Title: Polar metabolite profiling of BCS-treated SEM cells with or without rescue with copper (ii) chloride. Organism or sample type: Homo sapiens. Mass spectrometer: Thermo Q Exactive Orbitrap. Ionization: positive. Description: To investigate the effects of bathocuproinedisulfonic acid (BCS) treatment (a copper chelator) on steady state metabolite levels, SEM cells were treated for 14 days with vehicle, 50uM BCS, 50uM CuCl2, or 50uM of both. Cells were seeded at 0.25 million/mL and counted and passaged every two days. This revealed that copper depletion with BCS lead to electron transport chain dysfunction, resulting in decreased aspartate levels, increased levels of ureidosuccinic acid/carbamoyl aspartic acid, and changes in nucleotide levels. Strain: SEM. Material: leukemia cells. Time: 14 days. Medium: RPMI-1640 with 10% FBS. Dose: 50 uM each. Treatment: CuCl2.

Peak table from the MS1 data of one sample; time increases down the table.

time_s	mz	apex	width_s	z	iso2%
365	536.094	1.2e5	16	-	-
365	786.593	1.1e5	35	-	-
365	352.320	1.1e5	57	-	-
365	227.139	1.1e5	44	-	-
365	141.091	1.0e5	100	-	-
365	477.367	8.9e4	15	-	-
365	174.112	8.8e4	28	-	-
365	217.059	8.8e4	19	-	-
365	166.107	7.8e4	12	-	-
365	107.070	7.4e4	63	-	-
365	87.104	7.3e4	15	-	-
366	339.025	8.0e5	72	-	-
366	353.165	6.2e5	19	-	-
366	374.143	3.0e5	19	-	-
366	134.118	2.9e5	26	-	-
366	185.044	2.4e5	45	-	-
366	383.216	2.1e5	60	-	-
366	381.160	1.8e5	19	-	-
366	74.086	1.4e5	13	-	-
366	831.906	1.1e5	19	-	-
366	198.149	9.7e4	72	-	-
366	212.085	9.2e4	26	-	-
366	304.102	8.8e4	10	-	-
366	245.194	8.0e4	59	-	-
368	155.034	5.4e5	38	-	-
368	404.980	2.7e5	32	-	-
368	486.026	2.5e5	18	-	-
368	90.547	2.1e5	25	-	-
368	339.035	1.7e5	63	-	-
368	134.106	1.7e5	18	-	-
368	734.001	1.4e5	45	-	-
368	249.185	1.3e5	66	-	-
368	187.060	1.2e5	59	-	-
368	394.169	1.2e5	20	-	-
368	610.178	1.1e5	20	-	-
368	326.105	1.0e5	41	-	-
368	198.113	9.0e4	55	-	-
368	116.107	9.0e4	26	-	-
368	338.341	8.6e4	25	-	-
368	137.096	8.6e4	60	-	-
368	274.274	8.4e4	19	-	-
368	169.122	8.2e4	16	-	-
368	372.317	7.8e4	18	-	-
368	143.107	7.8e4	16	-	-
368	250.988	7.8e4	54	-	-
368	175.148	7.7e4	26	-	-
368	102.091	7.0e4	60	-	-
368	90.659	6.9e4	16	-	-
369	133.072	1.5e5	15	-	-
369	313.175	1.3e5	50	-	-
369	139.075	1.2e5	45	-	-
369	271.095	1.1e5	51	-	-
369	139.049	8.0e4	56	-	-
369	125.096	7.9e4	61	-	-
369	282.115	7.6e4	44	-	-
369	370.232	6.9e4	10	-	-
369	163.148	6.9e4	19	-	-
370	124.087	2.3e5	112	-	-
370	502.243	1.8e5	65	-	-
370	234.149	9.6e4	56	-	-
370	316.176	7.5e4	21	-	-
372	194.085	1.6e5	37	-	-
372	160.060	7.2e4	9	-	-
373	732.999	2.9e5	56	-	-
373	516.037	2.7e5	21	-	-
373	290.269	1.2e5	149	-	-
373	452.321	1.2e5	146	-	-
373	337.013	1.0e5	12	-	-
373	312.126	9.6e4	57	-	-
373	215.051	9.5e4	15	-	-
373	208.170	8.5e4	50	-	-
373	226.159	6.9e4	46	-	-
373	196.126	6.8e4	41	-	-
375	173.044	5.5e5	35	-	-
375	817.928	3.6e5	38	-	-
375	119.081	3.0e5	28	-	-
375	199.180	2.7e5	69	-	-
375	830.902	2.0e5	38	-	-
375	72.044	1.9e5	31	-	-
375	295.210	1.0e5	55	-	-
375	216.196	8.9e4	26	-	-
375	276.195	8.8e4	65	-	-
375	286.097	8.6e4	32	-	-
375	279.093	7.7e4	16	-	-
375	113.023	7.4e4	42	-	-
375	354.336	6.8e4	12	-	-
376	243.050	6.1e5	69	1	-
376	436.930	3.9e5	43	-	-
376	254.084	1.3e5	32	-	-
376	330.008	1.1e5	66	-	-
376	186.149	9.6e4	32	-	-
376	350.156	9.3e4	19	-	-
376	138.076	8.6e4	21	-	-
376	147.077	8.3e4	22	-	-
376	126.091	8.1e4	59	-	-
376	299.073	7.6e4	26	-	-
376	212.087	7.0e4	12	-	-
378	450.932	3.1e5	6	-	-
378	143.082	1.7e5	35	-	-
378	681.476	1.3e5	51	-	-
378	217.107	8.9e4	62	-	-
379	239.139	6.4e5	72	-	-
379	231.097	5.2e5	42	-	-
379	185.165	2.7e5	21	-	-
379	204.106	8.9e4	16	-	-
379	189.123	8.1e4	71	-	-
379	301.089	7.2e4	13	-	-
381	721.502	5.2e5	228	-	-
381	201.087	5.2e5	24	-	-
381	130.159	4.0e5	19	-	-
381	461.358	3.2e5	108	-	-
381	273.108	2.7e5	48	-	-
381	203.175	2.4e5	168	-	-
381	147.080	1.5e5	68	-	-
381	192.138	1.3e5	50	-	-
381	193.134	1.2e5	69	-	-
381	365.205	1.1e5	51	-	-
381	513.085	9.5e4	66	-	-
381	252.105	9.4e4	43	-	-
381	365.995	9.3e4	10	-	-
381	75.055	8.7e4	25	-	-
381	200.128	7.7e4	34	-	-
381	230.139	6.4e4	21	-	-
382	630.045	7.0e5	52	1	15
382	837.909	2.0e5	35	-	-
382	496.938	1.9e5	53	-	-
382	211.169	1.4e5	77	-	-
382	328.010	1.1e5	95	-	-
382	154.086	1.0e5	74	-	-
382	151.112	1.0e5	135	-	-
382	172.170	9.7e4	72	-	-
382	334.112	8.9e4	12	-	-
382	175.148	7.7e4	7	-	-
384	254.108	1.5e5	65	-	-
384	340.029	1.3e5	84	-	-
384	108.060	9.1e4	16	-	-
384	171.102	8.1e4	55	-	-
384	610.179	7.3e4	13	-	-
384	150.052	7.0e4	16	-	-
384	127.075	7.0e4	16	-	-
385	852.881	1.8e5	31	-	-
385	158.076	1.6e5	19	-	-
385	435.218	1.3e5	115	-	-
385	270.115	1.2e5	63	-	-
385	193.159	1.1e5	65	-	-
385	235.154	1.0e5	65	-	-
385	115.075	9.9e4	100	-	-
385	123.117	8.3e4	52	-	-
385	125.023	7.8e4	13	-	-
385	287.221	6.2e4	40	-	-
387	104.053	7.1e5	21	-	-
387	836.906	4.9e5	35	-	-
387	157.071	2.9e5	21	-	-
387	440.941	1.7e5	50	-	-
387	838.904	1.3e5	35	-	-
387	441.003	1.2e5	56	-	-
387	111.059	1.1e5	18	-	-
387	177.055	1.0e5	112	-	-
387	646.019	8.7e4	15	-	-
387	157.064	8.4e4	10	-	-
387	398.113	8.0e4	16	-	-
387	151.058	7.0e4	10	-	-
387	277.200	6.3e4	13	-	-
388	140.044	5.8e5	19	-	-
388	155.075	2.8e5	21	-	-
388	107.065	2.1e5	22	-	-
388	144.081	1.9e5	22	-	-
388	370.118	1.9e5	21	-	-
388	235.080	9.6e4	50	-	-
388	187.097	7.7e4	15	-	-
388	356.167	7.6e4	37	-	-
388	459.974	7.1e4	18	-	-
388	552.045	6.1e4	10	-	-
390	137.045	5.7e5	22	-	-
390	146.060	3.2e5	21	-	-
390	189.087	2.8e5	22	-	-
390	217.118	2.1e5	22	-	-
390	132.081	1.4e5	21	-	-
390	143.107	8.1e4	37	-	-
391	186.076	2.2e5	54	-	-
391	156.077	2.2e5	15	-	-
391	170.117	1.7e5	49	-	-
391	445.382	1.5e5	106	-	-
391	400.242	1.3e5	63	-	-
391	200.165	1.0e5	66	-	-
391	170.060	9.2e4	15	-	-
391	172.067	9.1e4	19	-	-
391	372.317	7.7e4	6	-	-
391	279.180	6.5e4	10	-	-
391	221.138	6.4e4	9	-	-
392	156.066	2.6e5	12	-	-
392	156.066	2.3e5	26	-	-
392	123.055	2.1e5	22	-	-
392	118.065	2.0e5	26	-	-
392	156.081	9.9e4	18	-	-
392	138.043	8.4e4	18	-	-
392	222.112	6.8e4	16	-	-
394	157.079	1.0e5	21	-	-
394	177.112	6.7e4	21	-	-
394	789.613	6.6e4	13	-	-
394	202.144	6.4e4	31	-	-
397	218.175	6.8e4	12	-	-
398	217.082	3.4e5	18	-	-
398	189.993	1.2e5	43	-	-
398	462.146	6.8e4	43	-	-
400	308.117	1.1e5	18	-	-
400	146.118	8.2e4	53	-	-
400	385.008	8.1e4	37	-	-
401	391.002	1.7e5	55	-	-
401	373.997	7.5e4	27	-	-
401	236.073	7.2e4	31	-	-
401	123.014	6.4e4	24	-	-
403	118.123	1.7e5	18	-	-
403	820.913	1.0e5	34	-	-
403	313.103	8.2e4	15	-	-
403	351.045	6.8e4	27	-	-
403	610.179	6.7e4	27	-	-
403	518.982	6.1e4	22	-	-
404	178.123	3.0e5	16	-	-
404	111.055	2.0e5	31	-	-
406	372.991	3.6e5	34	-	-
406	375.006	3.3e5	36	-	-
406	388.986	2.5e5	43	-	-
406	282.120	8.5e4	12	-	-
406	337.013	8.1e4	28	-	-
406	404.960	6.3e4	13	-	-
407	359.012	7.8e5	31	-	-
407	782.955	2.8e5	25	1	-
407	386.988	1.5e5	24	-	-
407	305.058	1.2e5	28	-	-
407	540.964	1.1e5	41	-	-
407	374.986	1.1e5	28	-	-
407	233.175	1.0e5	100	-	-
407	396.996	1.0e5	46	-	-
407	361.008	8.9e4	25	-	-
407	287.048	6.6e4	18	-	-
409	90.091	4.5e5	15	-	-
409	215.139	1.5e5	96	-	-
409	457.303	1.2e5	123	-	-
409	462.986	1.1e5	38	-	-
409	370.166	1.0e5	55	-	-
409	477.367	8.6e4	53	-	-
409	504.035	7.7e4	31	-	-
409	87.104	6.8e4	12	-	-
410	173.165	4.5e5	12	-	-
410	113.107	3.5e5	18	-	-
410	134.081	3.1e5	18	-	-
410	154.134	1.2e5	36	-	-
410	386.162	1.1e5	55	-	-
410	188.165	6.5e4	7	-	-
412	148.097	2.8e5	22	-	-
412	360.015	1.2e5	36	-	-
412	320.045	7.5e4	16	-	-
412	297.191	6.9e4	31	-	-
412	402.962	6.6e4	25	-	-
412	293.195	6.5e4	27	-	-
413	304.050	4.9e5	38	-	-
413	804.939	2.4e5	34	1	-
413	286.248	1.3e5	75	-	-
413	161.092	9.6e4	27	-	-
413	202.017	8.2e4	24	-	-
413	410.372	7.2e4	33	-	-
413	124.024	7.0e4	13	-	-
413	503.230	6.4e4	30	-	-
415	444.378	5.6e5	140	-	-
415	722.505	2.5e5	176	1	-
415	518.256	2.4e5	106	-	-
415	302.243	1.4e5	66	-	-
415	750.981	1.0e5	22	-	-
415	141.139	1.0e5	10	-	-
415	428.383	9.9e4	65	-	-
415	367.092	9.8e4	36	-	-
415	210.100	9.1e4	47	-	-
415	462.361	8.6e4	50	-	-
415	368.162	7.4e4	44	-	-
415	159.113	7.0e4	19	-	-
415	469.028	6.9e4	16	-	-
415	420.034	6.9e4	19	-	-
415	159.149	6.5e4	6	-	-
415	305.141	6.3e4	19	-	-
416	130.086	2.7e5	33	-	-
416	438.219	1.8e5	108	-	-
416	441.269	1.4e5	77	-	-
416	115.123	7.8e4	40	-	-
416	788.939	7.8e4	15	-	-
418	345.086	4.2e5	15	1	-
418	772.964	1.9e5	21	-	-
418	412.388	7.7e4	55	-	-
419	103.039	7.9e4	13	-	-
419	176.139	6.2e4	16	-	-
421	196.004	1.7e5	21	-	-
421	162.009	8.8e4	25	-	-
421	424.944	8.4e4	21	-	-
421	152.016	8.1e4	30	-	-
422	165.051	8.1e5	22	-	-
422	129.066	5.0e5	13	-	-
422	408.970	2.9e5	22	-	-
422	142.035	1.7e5	18	-	-
422	449.336	1.7e5	137	-	-
422	481.112	1.3e5	19	-	-
422	116.107	1.3e5	21	-	-
422	167.048	1.1e5	21	-	-
422	154.977	1.1e5	16	-	-
422	206.077	8.4e4	16	-	-
424	181.028	3.8e5	22	-	-
424	183.061	1.3e5	28	-	-
424	158.012	1.1e5	27	-	-
424	199.039	7.1e4	19	-	-
425	241.080	3.3e5	10	-	-
425	130.123	2.1e5	68	-	-
425	140.002	2.1e5	30	-	-
425	213.059	1.3e5	10	-	-
425	124.024	1.3e5	12	-	-
427	784.953	3.4e5	10	-	-
427	216.086	2.5e5	13	-	-
427	413.140	1.8e5	9	-	-
427	198.087	1.3e5	7	-	-
428	202.071	8.3e5	9	-	-
428	189.087	7.6e5	10	-	-
428	257.064	5.9e5	9	-	-
428	754.977	5.6e5	7	1	-
428	184.060	5.5e5	10	-	-
428	199.060	5.2e5	9	-	-
428	229.082	5.1e5	7	-	-
428	187.071	4.6e5	12	-	-
428	172.060	4.0e5	43	-	-
428	217.071	3.9e5	10	-	-
428	252.108	3.6e5	7	-	-
428	273.072	3.2e5	10	-	-
428	265.032	3.1e5	10	-	-
428	141.066	2.9e5	10	-	-
428	255.097	2.9e5	9	-	-
428	229.118	2.8e5	9	-	-
428	213.087	2.7e5	12	-	-
428	168.065	2.5e5	7	-	-
428	259.092	2.5e5	9	-	-
428	167.081	2.5e5	10	-	-
428	226.071	2.4e5	10	-	-
428	285.058	2.3e5	12	-	-
428	160.097	2.2e5	10	-	-
428	230.113	2.2e5	15	-	-
428	140.034	2.2e5	12	-	-
428	433.137	2.2e5	7	-	-
428	242.066	2.0e5	10	-	-
428	358.173	2.0e5	6	-	-
428	290.087	2.0e5	9	-	-
428	243.097	1.8e5	10	-	-
428	225.087	1.7e5	9	-	-
428	215.066	1.6e5	10	-	-
428	227.065	1.6e5	6	-	-
428	181.050	1.6e5	7	-	-
428	287.087	1.6e5	7	-	-
428	227.103	1.4e5	10	-	-
428	271.092	1.2e5	6	-	-
428	458.124	1.2e5	12	-	-
428	195.076	1.2e5	13	-	-
428	303.070	1.2e5	9	-	-
428	366.074	1.2e5	7	-	-
428	256.082	9.8e4	10	-	-
430	275.087	8.0e5	9	1	-
430	245.077	7.7e5	10	-	-
430	182.048	7.2e5	9	-	-
430	256.093	6.6e5	9	-	-
430	217.082	6.5e5	9	-	-
430	190.107	6.0e5	10	-	-
430	127.050	5.5e5	10	-	-
430	174.040	5.5e5	9	-	-
430	214.071	5.5e5	10	-	-
430	231.097	5.4e5	9	-	-
430	348.993	5.4e5	9	-	-
430	244.081	4.2e5	12	-	-
430	158.045	4.0e5	10	-	-
430	190.071	3.9e5	10	-	-
430	331.065	3.9e5	10	-	-
430	230.066	3.6e5	10	-	-
430	205.082	3.5e5	9	-	-
430	113.023	3.5e5	9	-	-
430	172.024	3.5e5	10	-	-
430	206.066	3.1e5	9	-	-
430	276.071	3.0e5	7	-	-
430	228.087	2.8e5	13	-	-
430	183.076	2.8e5	10	-	-
430	245.066	2.8e5	10	-	-
430	371.052	2.7e5	7	-	-
430	122.024	2.6e5	7	-	-
430	205.118	2.5e5	10	-	-
430	199.071	2.5e5	7	-	-
430	84.044	2.5e5	16	-	-
430	361.075	2.3e5	7	-	-
430	126.055	2.3e5	9	-	-
430	153.066	2.3e5	12	-	-
430	315.070	2.2e5	10	-	-
430	258.097	2.2e5	9	-	-
430	121.040	2.1e5	7	-	-
430	186.076	2.0e5	12	-	-
430	394.021	2.0e5	7	-	-
430	164.092	2.0e5	10	-	-
430	325.063	2.0e5	7	-	-
430	732.999	2.0e5	10	-	-
430	196.061	1.9e5	10	-	-
